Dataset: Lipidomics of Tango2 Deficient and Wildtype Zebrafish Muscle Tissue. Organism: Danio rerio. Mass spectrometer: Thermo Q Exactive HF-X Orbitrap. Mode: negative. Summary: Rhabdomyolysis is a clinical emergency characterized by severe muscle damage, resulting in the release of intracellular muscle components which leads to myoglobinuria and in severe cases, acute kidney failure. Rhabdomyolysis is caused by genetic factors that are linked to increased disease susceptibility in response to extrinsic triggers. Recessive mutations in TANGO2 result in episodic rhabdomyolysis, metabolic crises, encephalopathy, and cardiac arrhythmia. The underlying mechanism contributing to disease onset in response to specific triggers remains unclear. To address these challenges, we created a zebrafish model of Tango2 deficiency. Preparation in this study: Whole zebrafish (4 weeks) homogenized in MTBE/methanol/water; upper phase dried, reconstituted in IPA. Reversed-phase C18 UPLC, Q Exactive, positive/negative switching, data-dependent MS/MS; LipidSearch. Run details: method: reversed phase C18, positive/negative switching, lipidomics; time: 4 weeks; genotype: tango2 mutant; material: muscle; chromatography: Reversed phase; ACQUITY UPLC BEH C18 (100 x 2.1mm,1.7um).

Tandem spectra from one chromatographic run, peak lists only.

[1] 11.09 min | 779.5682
• 60.941 13%
• 78.958 18%
• 168.043 14%
• 255.233 100%
• 256.237 53%
• 281.250 7%
• 331.267 6%
• 332.271 7%
• 403.928 5%
• 701.940 7%

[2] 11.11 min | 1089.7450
• 83.013 6%
• 87.008 54%
• 89.023 6%
• 113.024 10%
• 126.055 10%
• 138.056 5%
• 142.050 9%
• 290.089 100%
• 701.468 7%
• 1089.741 12%

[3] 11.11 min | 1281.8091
• 100.039 18%
• 101.024 10%
• 112.040 27%
• 113.024 33%
• 119.034 14%
• 142.051 11%
• 202.072 49%
• 262.094 100%
• 301.710 18%
• 1281.812 16%

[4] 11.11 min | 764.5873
• 60.939 3%
• 78.958 6%
• 255.233 100%
• 283.265 5%
• 301.217 7%
• 329.250 6%
• 330.252 3%
• 331.261 4%
• 466.331 3%
• 704.559 7%

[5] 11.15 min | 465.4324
• 59.013 100%
• 60.943 4%
• 78.958 9%
• 140.011 4%
• 465.430 37%

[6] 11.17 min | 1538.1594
• 140.011 12%
• 196.038 9%
• 255.231 12%
• 281.249 20%
• 283.265 100%
• 285.260 23%
• 329.249 95%
• 349.274 16%
• 480.314 15%
• 792.560 20%

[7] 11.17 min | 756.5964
• 60.942 3%
• 78.958 7%
• 89.024 3%
• 255.233 5%
• 269.249 3%
• 279.234 4%
• 281.249 100%
• 295.265 7%
• 492.347 5%
• 756.594 4%

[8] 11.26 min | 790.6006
• 60.941 17%
• 78.958 13%
• 229.864 7%
• 255.233 17%
• 281.249 100%
• 283.269 36%
• 327.235 29%
• 442.725 7%
• 701.090 10%
• 730.570 7%

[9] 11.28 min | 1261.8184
• 87.008 52%
• 113.023 8%
• 126.055 11%
• 138.056 7%
• 142.051 7%
• 170.045 5%
• 290.053 5%
• 290.089 100%
• 702.141 7%
• 1261.827 9%

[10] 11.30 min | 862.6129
• 60.940 91%
• 131.036 34%
• 199.862 33%
• 213.014 100%
• 285.849 38%
• 301.705 93%
• 546.026 37%
• 623.511 37%
• 701.339 53%

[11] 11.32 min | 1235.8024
• 87.008 58%
• 89.023 6%
• 100.040 7%
• 113.024 7%
• 126.055 13%
• 138.056 6%
• 142.051 10%
• 290.089 100%
• 702.086 6%
• 1235.817 14%

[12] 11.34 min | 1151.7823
• 87.008 64%
• 113.024 14%
• 116.034 21%
• 142.051 11%
• 158.045 31%
• 218.068 8%
• 306.083 100%
• 306.123 7%
• 702.311 8%
• 1151.768 21%

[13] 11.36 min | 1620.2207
• 168.043 6%
• 255.234 56%
• 281.216 5%
• 281.249 100%
• 283.265 43%
• 301.704 7%
• 309.280 49%
• 742.421 4%
• 746.576 4%
• 772.588 33%

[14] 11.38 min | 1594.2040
• 168.043 4%
• 224.068 4%
• 255.233 100%
• 281.249 82%
• 282.251 4%
• 283.265 67%
• 309.280 14%
• 508.341 6%
• 746.573 21%
• 772.589 22%

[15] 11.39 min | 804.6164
• 60.939 5%
• 78.958 7%
• 168.043 5%
• 255.234 20%
• 281.249 100%
• 480.349 3%
• 702.058 4%
• 744.591 6%

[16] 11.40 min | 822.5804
• 60.942 9%
• 78.958 8%
• 168.042 4%
• 255.233 7%
• 281.249 100%
• 283.265 38%
• 303.234 6%
• 309.281 10%
• 311.296 7%
• 772.586 5%

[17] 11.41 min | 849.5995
• 60.943 4%
• 61.987 100%
• 281.250 6%

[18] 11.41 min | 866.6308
• 60.938 20%
• 60.941 10%
• 78.958 21%
• 285.260 24%
• 329.250 100%
• 494.363 24%
• 702.136 19%
• 806.615 17%

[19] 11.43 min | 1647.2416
• 281.249 100%
• 282.253 24%
• 283.264 23%
• 309.279 26%
• 310.282 8%
• 772.585 8%
• 773.605 8%
• 798.607 7%
• 799.616 7%
• 1363.522 6%

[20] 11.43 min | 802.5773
• 59.013 100%
• 71.013 43%
• 89.024 96%
• 101.023 33%
• 113.024 17%
• 119.034 26%
• 281.249 21%
• 281.286 20%
• 355.265 71%
• 382.333 46%

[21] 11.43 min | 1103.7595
• 83.013 10%
• 87.008 60%
• 113.024 15%
• 126.055 13%
• 138.056 11%
• 142.050 17%
• 153.869 8%
• 290.089 100%
• 702.499 9%
• 702.615 11%

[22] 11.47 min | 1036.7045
• 78.958 19%
• 168.043 34%
• 283.244 41%
• 309.067 12%
• 327.233 100%
• 441.374 94%
• 587.109 14%
• 616.089 12%
• 701.816 14%
• 843.059 17%

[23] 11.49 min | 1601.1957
• 140.011 3%
• 215.179 11%
• 215.205 6%
• 283.265 40%
• 284.268 10%
• 349.275 100%
• 350.279 32%
• 812.585 5%
• 813.586 6%

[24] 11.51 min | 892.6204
• 96.959 86%
• 369.809 6%
• 656.980 6%
• 702.071 9%
• 776.972 6%
• 892.623 100%

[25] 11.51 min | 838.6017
• 60.940 7%
• 78.958 26%
• 140.012 6%
• 152.995 23%
• 283.265 31%
• 284.267 9%
• 309.281 40%
• 331.266 6%
• 349.275 100%
• 419.259 7%

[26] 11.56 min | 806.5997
• 60.939 14%
• 78.958 25%
• 255.233 100%
• 281.249 15%
• 282.252 14%
• 283.264 43%
• 285.259 13%
• 297.280 28%
• 329.249 34%
• 702.125 11%

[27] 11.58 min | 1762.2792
• 196.037 3%
• 255.231 3%
• 281.249 100%
• 283.265 41%
• 309.281 8%
• 744.557 12%

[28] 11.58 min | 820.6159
• 60.939 12%
• 61.987 10%
• 78.958 13%
• 255.233 20%
• 269.249 100%
• 283.265 49%
• 303.234 17%
• 311.297 14%
• 329.249 10%
• 337.313 14%

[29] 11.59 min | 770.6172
• 78.958 10%
• 89.023 4%
• 140.011 5%
• 168.043 4%
• 196.038 4%
• 279.234 3%
• 281.249 100%
• 301.708 4%
• 309.280 65%
• 703.328 4%

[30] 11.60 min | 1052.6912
• 78.958 16%
• 168.043 13%
• 224.072 10%
• 283.243 44%
• 314.165 11%
• 327.234 100%
• 467.390 80%
• 577.759 10%
• 692.465 13%
• 701.708 16%

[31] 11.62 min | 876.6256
• 60.941 11%
• 60.944 9%
• 78.958 7%
• 96.959 78%
• 279.234 9%
• 426.798 6%
• 441.756 6%
• 689.209 6%
• 701.779 9%
• 876.626 100%

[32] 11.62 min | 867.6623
• 60.942 10%
• 78.958 100%
• 168.043 84%
• 192.176 6%
• 301.707 14%
• 392.044 5%
• 405.944 5%
• 701.671 7%
• 807.640 44%
• 861.763 5%

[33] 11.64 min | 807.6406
• 60.943 4%
• 78.958 100%
• 168.043 63%
• 255.234 4%
• 807.641 28%

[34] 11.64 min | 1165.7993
• 87.008 64%
• 113.024 10%
• 116.034 20%
• 142.050 10%
• 154.050 8%
• 158.045 26%
• 218.067 9%
• 306.083 100%
• 705.289 17%
• 1165.789 16%

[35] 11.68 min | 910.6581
• 78.958 19%
• 188.168 8%
• 271.699 9%
• 277.218 100%
• 281.249 9%
• 337.311 11%
• 365.343 43%
• 485.261 10%
• 710.824 13%
• 710.961 20%

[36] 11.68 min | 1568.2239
• 281.217 6%
• 281.249 100%
• 282.251 18%
• 283.264 38%
• 284.266 10%
• 532.657 6%
• 702.171 6%
• 860.363 6%
• 920.284 6%
• 1475.460 7%

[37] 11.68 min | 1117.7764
• 83.013 12%
• 87.008 74%
• 89.023 7%
• 101.023 6%
• 113.024 12%
• 126.056 14%
• 138.055 6%
• 142.050 14%
• 290.089 100%
• 1117.761 8%

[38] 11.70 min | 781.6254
• 60.943 3%
• 78.958 100%
• 168.043 70%
• 335.258 7%
• 781.625 29%

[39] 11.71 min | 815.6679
• 60.939 4%
• 78.958 100%
• 96.968 3%
• 168.043 73%
• 701.861 4%
• 815.664 22%

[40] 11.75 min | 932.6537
• 96.959 82%
• 101.023 6%
• 113.024 5%
• 241.002 5%
• 303.724 5%
• 532.855 5%
• 540.295 6%
• 701.663 7%
• 749.995 6%
• 932.654 100%

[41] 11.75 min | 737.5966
• 60.942 6%
• 97.065 11%
• 123.081 6%
• 125.096 100%
• 169.087 7%
• 187.097 20%
• 243.125 9%
• 255.234 53%
• 261.135 9%
• 499.367 9%

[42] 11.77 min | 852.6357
• 60.938 16%
• 71.013 34%
• 89.023 100%
• 101.024 47%
• 113.024 21%
• 119.034 33%
• 213.014 28%
• 396.349 39%
• 702.003 15%
• 816.661 15%

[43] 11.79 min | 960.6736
• 78.958 20%
• 92.121 12%
• 283.245 37%
• 301.705 47%
• 327.234 74%
• 365.343 100%
• 377.689 14%
• 702.085 14%
• 702.295 12%
• 899.850 12%

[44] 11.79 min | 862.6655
• 60.948 63%
• 213.015 100%
• 240.229 27%
• 435.026 29%
• 514.198 30%
• 706.045 76%
• 706.172 48%
• 712.964 28%

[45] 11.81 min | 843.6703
• 59.013 59%
• 60.943 23%
• 71.013 31%
• 78.958 100%
• 89.023 52%
• 101.024 24%
• 168.043 71%
• 436.381 15%
• 437.385 19%
• 783.635 48%

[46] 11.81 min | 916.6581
• 78.958 6%
• 79.957 5%
• 96.959 84%
• 261.291 5%
• 301.706 15%
• 702.267 8%
• 916.658 100%

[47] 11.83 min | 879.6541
• 61.987 100%
• 78.958 20%
• 89.023 27%
• 96.959 15%
• 101.024 14%
• 152.995 14%
• 190.822 12%
• 232.758 12%
• 403.439 12%
• 702.043 22%

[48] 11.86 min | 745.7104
• 78.958 53%
• 168.043 32%
• 255.233 29%
• 256.238 9%
• 281.249 100%
• 282.252 78%
• 283.264 32%
• 284.268 19%
• 701.716 7%
• 745.720 54%

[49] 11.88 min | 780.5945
• 60.941 7%
• 60.945 7%
• 78.958 10%
• 140.011 9%
• 160.842 22%
• 281.249 8%
• 301.709 8%
• 331.265 100%
• 331.307 6%
• 466.334 12%

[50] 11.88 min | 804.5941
• 60.942 10%
• 78.958 23%
• 160.842 48%
• 255.233 60%
• 281.249 100%
• 301.704 15%
• 327.236 12%
• 329.249 19%
• 357.281 33%
• 701.285 9%

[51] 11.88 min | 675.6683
• 60.944 4%
• 165.198 2%
• 203.150 2%
• 485.323 2%
• 534.729 2%
• 675.667 100%

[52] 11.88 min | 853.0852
• 60.943 46%
• 71.013 51%
• 89.024 100%
• 101.024 49%
• 119.034 29%
• 410.367 47%
• 702.271 37%
• 765.804 22%
• 816.644 25%
• 853.090 79%

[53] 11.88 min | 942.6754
• 70.003 9%
• 83.959 9%
• 96.959 98%
• 262.002 10%
• 391.304 11%
• 429.511 10%
• 520.256 12%
• 702.326 17%
• 745.018 10%
• 942.672 100%

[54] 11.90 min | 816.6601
• 59.013 96%
• 60.942 11%
• 71.013 37%
• 89.024 100%
• 101.024 39%
• 113.024 28%
• 119.034 32%
• 309.318 18%
• 410.366 40%
• 701.392 11%

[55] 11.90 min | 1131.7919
• 87.008 68%
• 89.024 5%
• 113.024 6%
• 126.056 8%
• 142.051 12%
• 290.088 100%
• 704.238 9%
• 1131.802 9%

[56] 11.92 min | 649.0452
• 60.942 3%
• 60.945 2%
• 213.015 3%
• 301.711 2%
• 347.010 2%
• 435.023 18%
• 609.036 2%
• 629.040 3%
• 649.047 100%

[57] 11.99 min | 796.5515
• 60.944 6%
• 78.958 27%
• 140.012 5%
• 168.043 14%
• 281.249 100%
• 335.262 7%
• 349.275 60%
• 464.316 8%
• 701.671 5%
• 728.558 6%

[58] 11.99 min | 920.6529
• 83.951 6%
• 87.009 7%
• 96.959 68%
• 214.991 10%
• 215.015 100%
• 356.267 7%
• 652.250 6%
• 798.686 8%
• 920.652 99%

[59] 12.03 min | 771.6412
• 60.945 4%
• 78.958 100%
• 168.043 73%
• 281.249 6%
• 771.641 33%

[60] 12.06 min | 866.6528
• 60.944 62%
• 71.013 44%
• 89.024 100%
• 101.023 47%
• 119.034 34%
• 126.071 20%
• 337.312 39%
• 349.274 48%
• 410.363 65%
• 701.814 53%

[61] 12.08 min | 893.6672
• 71.945 21%
• 78.958 22%
• 96.959 100%
• 454.067 26%
• 533.951 26%
• 544.263 23%
• 604.433 25%
• 878.111 24%

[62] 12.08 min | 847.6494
• 59.013 7%
• 60.951 10%
• 70.923 4%
• 74.090 5%
• 78.958 100%
• 88.037 4%
• 168.043 90%
• 697.342 5%
• 712.289 19%
• 797.656 50%

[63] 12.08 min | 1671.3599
• 168.043 80%
• 449.315 4%
• 702.543 4%
• 797.656 100%
• 798.659 89%
• 1303.998 3%

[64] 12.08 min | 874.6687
• 60.940 5%
• 61.987 100%
• 78.958 7%
• 168.043 6%
• 797.653 4%

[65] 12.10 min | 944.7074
• 71.013 61%
• 85.029 17%
• 89.023 100%
• 101.024 68%
• 112.985 19%
• 113.023 45%
• 119.034 37%
• 131.034 17%
• 161.045 14%
• 179.056 26%

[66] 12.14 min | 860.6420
• 60.945 29%
• 78.958 78%
• 168.043 43%
• 253.218 21%
• 255.234 31%
• 281.249 100%
• 309.281 38%
• 311.295 29%
• 337.312 22%
• 703.751 23%

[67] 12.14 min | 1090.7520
• 78.958 24%
• 168.042 11%
• 174.812 10%
• 229.195 11%
• 283.244 53%
• 327.234 100%
• 495.423 86%
• 701.486 16%
• 720.507 12%
• 1030.720 11%

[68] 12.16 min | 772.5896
• 78.958 100%
• 168.043 64%
• 169.046 6%
• 281.250 5%
• 283.267 3%
• 301.704 4%
• 309.279 9%

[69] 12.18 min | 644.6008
• 215.002 63%
• 237.222 32%
• 263.237 23%
• 345.317 18%
• 362.344 12%
• 363.329 13%
• 388.359 100%
• 404.358 11%
• 612.570 8%
• 644.604 28%

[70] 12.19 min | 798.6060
• 59.013 93%
• 60.944 19%
• 71.013 32%
• 78.958 100%
• 89.023 91%
• 101.023 27%
• 119.034 23%
• 168.043 72%
• 281.249 58%
• 337.311 31%

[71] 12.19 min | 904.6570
• 85.918 5%
• 96.959 74%
• 128.158 5%
• 137.125 5%
• 179.984 5%
• 595.536 5%
• 703.211 12%
• 904.658 100%

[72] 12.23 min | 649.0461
• 60.943 3%
• 213.015 3%
• 327.007 1%
• 347.011 3%
• 367.021 1%
• 435.024 18%
• 501.011 1%
• 580.049 1%
• 629.043 3%
• 649.047 100%

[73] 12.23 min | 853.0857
• 60.941 21%
• 78.958 21%
• 119.034 11%
• 213.015 17%
• 279.233 90%
• 281.251 24%
• 301.708 27%
• 365.343 26%
• 702.462 17%
• 853.090 100%

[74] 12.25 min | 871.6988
• 60.944 10%
• 61.987 76%
• 78.958 100%
• 168.043 75%
• 182.145 4%
• 273.906 4%
• 301.710 8%
• 702.382 9%
• 719.735 4%
• 811.675 57%

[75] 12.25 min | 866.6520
• 60.945 85%
• 71.013 37%
• 76.010 38%
• 78.958 49%
• 89.024 100%
• 101.024 41%
• 119.034 45%
• 140.079 40%
• 424.386 56%
• 702.125 60%

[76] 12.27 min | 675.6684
• 50.643 4%
• 54.429 4%
• 60.943 10%
• 73.512 4%
• 77.429 4%
• 93.278 5%
• 114.185 4%
• 150.213 4%
• 152.090 4%
• 675.668 100%

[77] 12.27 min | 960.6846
• 96.959 68%
• 150.918 5%
• 301.705 10%
• 315.897 5%
• 405.300 4%
• 561.856 4%
• 568.274 6%
• 701.733 5%
• 960.685 100%

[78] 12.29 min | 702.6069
• 60.945 35%
• 78.958 68%
• 152.996 70%
• 255.234 94%
• 281.251 45%
• 282.252 22%
• 283.265 100%
• 284.268 76%
• 390.375 51%
• 656.599 47%

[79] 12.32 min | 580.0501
• 60.944 2%
• 60.947 1%
• 188.126 1%
• 344.075 1%
• 367.035 10%
• 491.045 2%
• 511.051 1%
• 559.039 2%
• 560.046 2%
• 580.051 100%

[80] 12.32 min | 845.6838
• 59.013 52%
• 60.943 15%
• 61.987 60%
• 71.013 20%
• 78.958 100%
• 89.023 47%
• 101.024 18%
• 168.043 80%
• 425.385 15%
• 785.653 52%

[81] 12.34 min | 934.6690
• 95.952 3%
• 96.959 75%
• 157.960 4%
• 241.003 6%
• 301.711 8%
• 398.128 4%
• 701.652 8%
• 742.831 4%
• 934.669 100%

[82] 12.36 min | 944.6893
• 96.959 84%
• 127.100 4%
• 191.109 5%
• 215.056 72%
• 241.004 5%
• 274.062 4%
• 419.807 5%
• 423.014 5%
• 603.527 5%
• 944.689 100%

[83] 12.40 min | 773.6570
• 60.943 3%
• 78.958 100%
• 168.043 76%
• 281.249 3%

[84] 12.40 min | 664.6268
• 60.944 24%
• 255.234 29%
• 267.233 100%
• 364.360 45%
• 365.345 47%
• 390.375 31%
• 406.370 35%
• 408.386 96%
• 420.383 79%
• 664.623 92%

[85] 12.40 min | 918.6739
• 79.957 5%
• 95.951 4%
• 96.959 90%
• 241.005 4%
• 701.998 4%
• 702.123 5%
• 918.673 100%

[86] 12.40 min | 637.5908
• 56.059 56%
• 60.943 100%
• 75.044 61%
• 78.929 52%
• 87.895 54%
• 127.133 58%
• 127.909 56%
• 130.025 60%
• 328.103 68%
• 597.214 83%

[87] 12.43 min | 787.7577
• 78.958 100%
• 80.962 5%
• 152.995 13%
• 168.043 53%
• 169.046 9%
• 170.047 5%
• 281.249 21%
• 282.253 9%
• 283.265 28%
• 419.256 5%

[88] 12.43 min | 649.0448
• 60.939 2%
• 213.014 2%
• 347.013 2%
• 367.021 2%
• 387.024 2%
• 435.023 20%
• 521.020 2%
• 580.051 2%
• 629.041 4%
• 649.046 100%

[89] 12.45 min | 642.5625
• 58.897 29%
• 60.944 99%
• 63.013 30%
• 204.223 34%
• 205.759 43%
• 301.704 100%
• 378.081 44%
• 452.004 33%
• 458.466 42%

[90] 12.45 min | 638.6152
• 60.945 22%
• 255.234 25%
• 267.234 100%
• 338.344 44%
• 339.328 60%
• 364.360 20%
• 380.355 49%
• 382.371 82%
• 394.370 67%
• 638.609 50%

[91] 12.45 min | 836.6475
• 60.942 15%
• 78.958 81%
• 152.995 62%
• 168.043 26%
• 281.249 8%
• 283.265 100%
• 284.268 11%
• 329.250 12%
• 419.257 15%
• 786.657 17%

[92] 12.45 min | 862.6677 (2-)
• 60.942 79%
• 61.988 51%
• 120.909 51%
• 161.763 51%
• 213.014 71%
• 221.697 55%
• 458.491 60%
• 564.069 50%
• 601.522 54%
• 702.340 100%

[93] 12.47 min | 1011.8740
• 431.474 60%
• 701.695 100%
• 701.811 66%
• 763.177 53%
• 806.606 57%

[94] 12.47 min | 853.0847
• 78.958 20%
• 89.024 10%
• 213.014 21%
• 269.815 8%
• 277.217 14%
• 279.232 10%
• 550.673 8%
• 706.875 11%
• 853.086 100%

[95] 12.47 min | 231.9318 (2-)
• 99.925 95%
• 100.933 36%
• 115.920 67%
• 116.928 55%
• 129.936 36%
• 142.944 36%
• 143.951 39%
• 175.941 100%
• 186.934 52%
• 187.942 62%

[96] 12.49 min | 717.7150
• 60.898 6%
• 60.901 4%
• 117.042 3%
• 142.875 3%
• 215.132 46%
• 255.235 4%
• 712.368 4%
• 717.715 100%

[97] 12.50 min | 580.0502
• 60.897 2%
• 215.122 9%
• 367.037 9%
• 430.215 1%
• 463.060 1%
• 491.044 2%
• 547.084 1%
• 559.035 1%
• 560.043 1%
• 580.050 100%

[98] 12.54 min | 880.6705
• 71.013 27%
• 89.023 88%
• 92.895 22%
• 101.023 32%
• 119.034 37%
• 130.897 22%
• 162.839 64%
• 255.234 53%
• 281.249 100%
• 358.242 23%

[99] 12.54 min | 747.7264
• 60.945 5%
• 78.958 7%
• 152.995 15%
• 157.088 2%
• 283.265 22%
• 685.727 6%
• 701.890 4%
• 729.714 21%
• 747.726 100%

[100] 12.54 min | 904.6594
• 78.958 7%
• 281.249 100%
• 281.283 6%
• 301.706 9%
• 303.234 6%
• 365.343 33%
• 517.289 5%
• 520.516 5%
• 702.520 7%
• 900.723 5%

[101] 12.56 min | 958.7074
• 96.959 56%
• 167.050 12%
• 179.126 11%
• 280.694 13%
• 282.192 13%
• 562.516 12%
• 702.082 27%
• 833.779 14%
• 958.707 100%

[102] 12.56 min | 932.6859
• 96.959 48%
• 130.961 6%
• 215.051 100%
• 216.195 7%
• 294.877 6%
• 299.846 6%
• 350.959 6%
• 438.308 8%
• 530.866 7%
• 932.691 58%

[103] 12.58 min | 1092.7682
• 78.958 20%
• 214.139 13%
• 224.069 14%
• 283.243 36%
• 327.235 100%
• 335.213 14%
• 338.921 14%
• 355.095 14%
• 497.437 56%
• 701.626 30%

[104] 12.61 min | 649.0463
• 60.943 3%
• 60.946 2%
• 213.014 3%
• 294.271 1%
• 387.023 2%
• 412.046 2%
• 435.023 21%
• 580.045 3%
• 629.038 3%
• 649.046 100%

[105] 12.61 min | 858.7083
• 60.943 13%
• 71.013 50%
• 78.958 13%
• 89.023 100%
• 101.024 43%
• 113.024 20%
• 119.034 27%
• 168.042 12%
• 337.350 19%
• 438.395 48%

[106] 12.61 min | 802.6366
• 60.941 3%
• 78.958 8%
• 168.043 4%
• 227.203 3%
• 255.233 100%
• 283.267 3%
• 339.327 31%

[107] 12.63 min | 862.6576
• 60.944 100%
• 100.007 40%
• 213.014 78%
• 255.233 43%
• 702.471 63%
• 786.823 35%

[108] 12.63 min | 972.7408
• 71.013 68%
• 89.023 100%
• 101.023 57%
• 112.985 19%
• 113.023 38%
• 119.034 26%
• 161.046 19%
• 179.056 24%
• 301.704 40%
• 703.161 16%

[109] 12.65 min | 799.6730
• 60.945 4%
• 78.958 100%
• 168.043 73%
• 799.672 31%

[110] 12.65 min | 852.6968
• 60.946 16%
• 71.013 41%
• 78.958 17%
• 89.023 100%
• 101.024 50%
• 113.024 27%
• 119.034 28%
• 280.267 13%
• 363.366 15%
• 672.632 20%

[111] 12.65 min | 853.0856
• 60.940 16%
• 71.013 53%
• 78.958 21%
• 89.023 100%
• 101.023 54%
• 113.024 27%
• 119.034 37%
• 672.635 16%
• 701.779 17%
• 853.091 33%

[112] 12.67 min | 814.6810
• 59.013 100%
• 60.945 17%
• 71.013 41%
• 78.958 15%
• 89.023 88%
• 101.023 30%
• 113.023 18%
• 119.034 26%
• 634.616 8%
• 701.421 9%

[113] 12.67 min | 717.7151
• 60.939 3%
• 60.942 5%
• 70.062 3%
• 146.900 3%
• 297.069 3%
• 314.141 3%
• 323.884 3%
• 639.944 3%
• 701.379 5%
• 717.715 100%

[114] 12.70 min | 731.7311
• 60.942 4%
• 78.958 3%
• 91.888 2%
• 127.096 2%
• 255.233 3%
• 283.266 3%
• 301.704 6%
• 309.664 3%
• 682.945 3%
• 731.730 100%

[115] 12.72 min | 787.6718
• 60.945 9%
• 78.958 100%
• 99.925 9%
• 152.995 24%
• 168.043 62%
• 243.108 6%
• 281.248 13%
• 283.265 36%
• 701.477 8%
• 787.674 22%

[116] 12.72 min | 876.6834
• 60.945 5%
• 61.987 100%
• 78.958 7%
• 168.044 6%
• 701.672 3%

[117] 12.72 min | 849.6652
• 60.943 9%
• 78.958 100%
• 148.113 5%
• 152.996 5%
• 168.043 96%
• 177.846 5%
• 701.712 8%
• 768.915 5%
• 771.830 5%
• 799.673 51%

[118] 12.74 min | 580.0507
• 60.946 2%
• 80.057 1%
• 246.124 1%
• 281.179 1%
• 347.027 1%
• 367.036 9%
• 491.046 1%
• 559.038 2%
• 560.049 1%
• 580.050 100%
